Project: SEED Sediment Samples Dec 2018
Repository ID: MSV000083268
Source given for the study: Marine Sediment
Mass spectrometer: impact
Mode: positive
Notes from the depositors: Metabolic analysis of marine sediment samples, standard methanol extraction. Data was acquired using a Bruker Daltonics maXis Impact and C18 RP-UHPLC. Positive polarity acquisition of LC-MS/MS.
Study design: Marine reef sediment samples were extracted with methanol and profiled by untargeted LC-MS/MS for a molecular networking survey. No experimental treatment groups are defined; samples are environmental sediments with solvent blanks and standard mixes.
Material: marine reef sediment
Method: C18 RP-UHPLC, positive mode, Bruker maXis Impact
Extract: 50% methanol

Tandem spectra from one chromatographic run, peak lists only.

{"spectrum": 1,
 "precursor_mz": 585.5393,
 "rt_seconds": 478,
 "mz_array": [304.264, 305.267, 306.271, 583.402],
 "intensity_array": [100, 23, 2, 2]}

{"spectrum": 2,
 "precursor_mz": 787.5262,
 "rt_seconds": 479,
 "mz_array": [787.526],
 "intensity_array": [100]}

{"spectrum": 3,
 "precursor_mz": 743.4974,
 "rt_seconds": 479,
 "mz_array": [743.497],
 "intensity_array": [100]}

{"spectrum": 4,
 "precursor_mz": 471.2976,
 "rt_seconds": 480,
 "mz_array": [200.953, 471.295],
 "intensity_array": [9, 100]}

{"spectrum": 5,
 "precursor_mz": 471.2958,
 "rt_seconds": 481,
 "mz_array": [200.955, 471.295],
 "intensity_array": [50, 100]}

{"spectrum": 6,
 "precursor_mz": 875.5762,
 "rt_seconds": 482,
 "mz_array": [226.951, 875.576],
 "intensity_array": [1, 100]}

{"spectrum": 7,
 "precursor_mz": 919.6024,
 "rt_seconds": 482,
 "mz_array": [158.965, 200.953, 226.951, 304.268, 325.217, 378.918, 644.013, 787.510, 919.600],
 "intensity_array": [2, 2, 2, 2, 1, 1, 3, 2, 100]}

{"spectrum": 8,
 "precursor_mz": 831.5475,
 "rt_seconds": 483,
 "mz_array": [226.953, 831.548],
 "intensity_array": [1, 100]}

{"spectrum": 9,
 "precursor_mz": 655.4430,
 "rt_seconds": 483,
 "mz_array": [158.962, 200.953, 267.121, 323.185, 655.441],
 "intensity_array": [2, 3, 2, 3, 100]}

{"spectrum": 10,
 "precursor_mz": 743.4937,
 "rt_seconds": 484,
 "mz_array": [200.953, 743.493],
 "intensity_array": [1, 100]}

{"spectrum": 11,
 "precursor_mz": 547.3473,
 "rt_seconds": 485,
 "mz_array": [90.976, 119.087, 158.963, 216.924, 226.950, 283.265, 307.265, 545.401, 547.346],
 "intensity_array": [2, 1, 2, 3, 2, 5, 2, 2, 100]}

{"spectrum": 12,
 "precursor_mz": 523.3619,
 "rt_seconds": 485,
 "mz_array": [283.264, 284.267, 523.361],
 "intensity_array": [5, 1, 100]}

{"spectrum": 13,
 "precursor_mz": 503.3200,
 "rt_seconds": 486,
 "mz_array": [90.976, 125.042, 283.265, 284.265, 307.263, 435.310, 501.381, 503.319],
 "intensity_array": [1, 1, 6, 2, 1, 1, 1, 100]}

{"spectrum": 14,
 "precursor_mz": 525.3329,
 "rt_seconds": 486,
 "mz_array": [200.952, 283.263, 522.589, 523.361, 525.332],
 "intensity_array": [1, 3, 1, 37, 100]}

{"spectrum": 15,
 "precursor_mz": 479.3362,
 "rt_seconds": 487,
 "mz_array": [89.059, 158.963, 283.262, 284.265, 479.334],
 "intensity_array": [4, 4, 31, 8, 100]}

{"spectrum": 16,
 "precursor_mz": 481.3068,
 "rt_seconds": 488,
 "mz_array": [128.951, 158.965, 283.263, 284.267, 479.337, 481.305],
 "intensity_array": [1, 2, 5, 1, 6, 100]}

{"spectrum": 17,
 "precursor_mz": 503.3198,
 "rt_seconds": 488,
 "mz_array": [128.953, 283.266, 501.374, 503.321],
 "intensity_array": [6, 11, 6, 100]}

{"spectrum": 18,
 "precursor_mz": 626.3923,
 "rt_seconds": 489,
 "mz_array": [90.977, 128.952, 158.962, 216.919, 226.955, 308.895, 309.276, 413.978, 456.991, 477.005, 477.989, 478.978, 540.002, 541.012, 542.011, 559.028, 623.034, 623.104, 623.380, 623.962, 624.034, 626.393],
 "intensity_array": [2, 2, 2, 2, 3, 2, 3, 2, 2, 2, 3, 2, 5, 6, 3, 3, 80, 2, 2, 2, 19, 100]}

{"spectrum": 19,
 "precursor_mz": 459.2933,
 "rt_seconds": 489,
 "mz_array": [201.202, 283.263, 457.348, 459.292],
 "intensity_array": [9, 9, 10, 100]}

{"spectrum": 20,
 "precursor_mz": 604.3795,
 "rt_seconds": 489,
 "mz_array": [200.951, 216.919, 218.921, 307.259, 309.280, 604.380],
 "intensity_array": [4, 1, 1, 1, 4, 100]}

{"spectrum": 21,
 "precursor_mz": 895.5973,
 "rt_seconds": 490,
 "mz_array": [158.963, 216.925, 226.951, 283.262, 352.903, 488.876, 556.888, 852.513, 852.854, 853.202, 895.597],
 "intensity_array": [1, 1, 1, 1, 1, 1, 1, 1, 1, 1, 100]}

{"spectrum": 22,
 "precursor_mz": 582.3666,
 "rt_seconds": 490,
 "mz_array": [309.279, 310.279, 582.366],
 "intensity_array": [3, 1, 100]}

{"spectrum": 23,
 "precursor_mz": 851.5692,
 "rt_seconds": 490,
 "mz_array": [851.570],
 "intensity_array": [100]}

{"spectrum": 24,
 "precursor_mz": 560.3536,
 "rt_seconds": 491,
 "mz_array": [309.278, 310.283, 560.353],
 "intensity_array": [4, 1, 100]}

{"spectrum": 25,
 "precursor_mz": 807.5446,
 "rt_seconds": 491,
 "mz_array": [807.545],
 "intensity_array": [100]}

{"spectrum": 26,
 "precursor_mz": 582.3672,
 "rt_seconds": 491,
 "mz_array": [128.954, 264.927, 309.279, 582.367],
 "intensity_array": [3, 2, 3, 100]}

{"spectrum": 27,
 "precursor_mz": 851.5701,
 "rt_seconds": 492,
 "mz_array": [90.975, 158.962, 174.951, 200.953, 226.951, 310.925, 378.925, 446.911, 851.574],
 "intensity_array": [3, 3, 2, 5, 5, 3, 2, 2, 100]}

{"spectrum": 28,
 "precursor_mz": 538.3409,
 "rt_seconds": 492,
 "mz_array": [200.951, 309.279, 310.281, 538.341],
 "intensity_array": [2, 3, 1, 100]}

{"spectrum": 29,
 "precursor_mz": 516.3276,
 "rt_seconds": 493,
 "mz_array": [309.280, 310.281, 516.327],
 "intensity_array": [4, 1, 100]}

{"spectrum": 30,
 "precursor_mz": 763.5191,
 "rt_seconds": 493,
 "mz_array": [226.949, 761.496, 763.519],
 "intensity_array": [2, 1, 100]}

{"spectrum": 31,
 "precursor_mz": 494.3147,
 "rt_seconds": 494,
 "mz_array": [226.951, 309.281, 310.286, 494.314],
 "intensity_array": [1, 3, 1, 100]}

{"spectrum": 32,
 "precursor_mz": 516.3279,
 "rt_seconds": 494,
 "mz_array": [128.952, 309.280, 310.281, 516.327],
 "intensity_array": [1, 3, 1, 100]}

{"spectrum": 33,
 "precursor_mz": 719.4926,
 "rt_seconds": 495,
 "mz_array": [310.931, 716.959, 719.492],
 "intensity_array": [1, 1, 100]}

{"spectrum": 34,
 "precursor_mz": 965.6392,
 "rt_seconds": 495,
 "mz_array": [200.953, 226.952, 309.278, 310.285, 556.879, 965.640],
 "intensity_array": [1, 2, 1, 1, 1, 100]}

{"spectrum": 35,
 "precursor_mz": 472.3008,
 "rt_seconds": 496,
 "mz_array": [90.975, 200.953, 309.279, 472.302],
 "intensity_array": [4, 11, 4, 100]}

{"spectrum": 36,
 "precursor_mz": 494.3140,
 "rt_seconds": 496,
 "mz_array": [226.951, 494.315],
 "intensity_array": [7, 100]}

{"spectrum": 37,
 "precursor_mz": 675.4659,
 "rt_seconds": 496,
 "mz_array": [64.979, 128.952, 158.963, 200.951, 216.923, 264.928, 310.924, 336.926, 659.659, 672.439, 675.466],
 "intensity_array": [2, 2, 2, 24, 5, 2, 2, 3, 2, 5, 100]}

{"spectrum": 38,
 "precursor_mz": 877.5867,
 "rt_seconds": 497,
 "mz_array": [877.586],
 "intensity_array": [100]}

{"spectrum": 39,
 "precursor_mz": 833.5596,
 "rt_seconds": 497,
 "mz_array": [833.560],
 "intensity_array": [100]}

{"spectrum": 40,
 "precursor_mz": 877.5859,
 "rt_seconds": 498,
 "mz_array": [877.586],
 "intensity_array": [100]}
